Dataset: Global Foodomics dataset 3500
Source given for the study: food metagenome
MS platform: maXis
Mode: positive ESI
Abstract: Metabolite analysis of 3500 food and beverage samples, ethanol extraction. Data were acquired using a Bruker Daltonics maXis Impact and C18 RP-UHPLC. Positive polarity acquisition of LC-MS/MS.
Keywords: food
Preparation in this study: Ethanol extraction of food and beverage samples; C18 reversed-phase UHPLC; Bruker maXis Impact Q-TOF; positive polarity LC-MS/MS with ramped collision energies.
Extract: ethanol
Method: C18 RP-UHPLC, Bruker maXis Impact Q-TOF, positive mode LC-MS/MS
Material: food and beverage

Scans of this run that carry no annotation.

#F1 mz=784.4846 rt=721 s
124.0869 7
165.0897 6
184.0726 78
185.9921 6
325.2103 9
439.2241 11
440.2277 4
504.2484 10
782.5737 9
784.4883 100

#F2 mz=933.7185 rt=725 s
164.0104 3
335.2203 10
336.2223 4
653.4725 9
654.4745 6
655.4954 2
762.5063 5
929.9752 3
930.3130 3
933.7176 100

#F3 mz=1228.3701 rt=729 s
265.2513 2
309.2799 28
310.2824 5
613.4377 2
1225.3849 1
1225.8826 3
1226.3937 2
1228.3715 100

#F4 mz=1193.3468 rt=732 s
265.2558 3
283.2636 3
309.2793 16
310.2820 3
1190.3783 2
1190.8651 2
1191.8392 5
1193.3502 100

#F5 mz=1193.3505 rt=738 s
283.2627 8
309.2774 23
310.2794 7
1190.8634 3
1193.3512 100

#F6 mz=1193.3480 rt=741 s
283.2667 3
309.2783 17
310.2824 4
1190.3632 3
1191.3872 2
1191.8369 4
1193.3516 100

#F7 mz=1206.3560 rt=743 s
247.2401 1
307.2612 1
309.2777 22
310.2809 3
311.2829 1
1170.8472 1
1203.3590 1
1203.8685 2
1204.3768 1
1206.3568 100

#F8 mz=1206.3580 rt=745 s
265.2502 1
266.2587 1
309.2792 15
310.2845 3
613.4244 1
1203.3798 2
1203.8777 2
1204.3890 2
1206.3573 100

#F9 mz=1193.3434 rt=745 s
283.2613 6
309.2783 18
310.2833 7
1191.8267 4
1193.3505 100

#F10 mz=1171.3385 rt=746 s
283.2633 5
284.2661 2
309.2791 17
310.2825 8
1168.3672 3
1168.8586 4
1171.3361 100

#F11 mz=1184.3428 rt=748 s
265.2518 1
309.2784 19
310.2814 4
356.7397 1
1180.3450 1
1180.8407 1
1181.3571 3
1181.8613 2
1182.3451 1
1184.3464 100

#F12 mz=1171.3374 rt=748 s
283.2641 4
309.2782 19
310.2809 2
1168.3722 3
1169.3767 3
1171.3376 100

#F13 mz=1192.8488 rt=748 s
265.2512 4
283.2665 10
309.2773 28
310.2828 9
1192.8507 100

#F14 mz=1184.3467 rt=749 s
265.2499 1
309.2785 20
310.2820 4
311.2863 1
1180.3462 2
1180.8346 2
1181.3496 3
1181.8663 2
1182.3568 2
1184.3440 100

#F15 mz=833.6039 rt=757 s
833.6066 100

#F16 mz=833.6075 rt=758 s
215.9998 3
833.6075 100

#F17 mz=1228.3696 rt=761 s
309.2787 25
310.2832 4
525.3784 1
657.4667 1
1228.3705 100

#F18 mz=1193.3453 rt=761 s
283.2639 3
309.2780 20
310.2797 5
1193.3488 100

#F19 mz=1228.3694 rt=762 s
265.2545 1
309.2774 15
310.2828 3
595.4280 1
1225.8884 3
1226.4030 2
1228.3713 100

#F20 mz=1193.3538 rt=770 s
283.2662 5
309.2753 13
1191.8248 5
1193.3489 100

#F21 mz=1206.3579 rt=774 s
149.1349 2
247.2364 2
265.2552 2
309.2787 18
310.2797 3
1203.3739 2
1203.8789 3
1204.4045 1
1204.8568 1
1206.3553 100

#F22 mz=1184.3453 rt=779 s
265.2560 2
309.2782 17
310.2842 5
311.2828 1
569.4053 1
1180.3352 1
1181.8633 3
1182.3723 2
1182.8403 2
1184.3474 100

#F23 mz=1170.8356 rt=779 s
283.2621 6
309.2770 18
310.2780 8
1168.3547 5
1170.8342 100

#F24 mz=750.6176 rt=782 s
135.1124 7
150.0542 100
151.0566 8
163.1435 6
189.1633 6
709.3815 37
710.3881 15
711.3798 17
712.3852 8
750.6150 9

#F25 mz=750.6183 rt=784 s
81.0670 6
95.0843 6
149.1326 9
150.0537 100
151.0585 8
709.3808 71
710.3825 41
711.3798 37
712.3851 11
750.6199 8

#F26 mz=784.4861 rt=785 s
167.9774 4
184.0727 42
185.9898 3
325.2128 8
439.2216 10
504.2476 9
505.2552 3
741.4387 3
782.5717 3
784.4880 100

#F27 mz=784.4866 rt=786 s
167.9778 6
184.0724 73
185.0733 3
185.9891 5
325.2102 7
439.2239 10
504.2474 8
599.5064 3
782.5704 6
784.4869 100
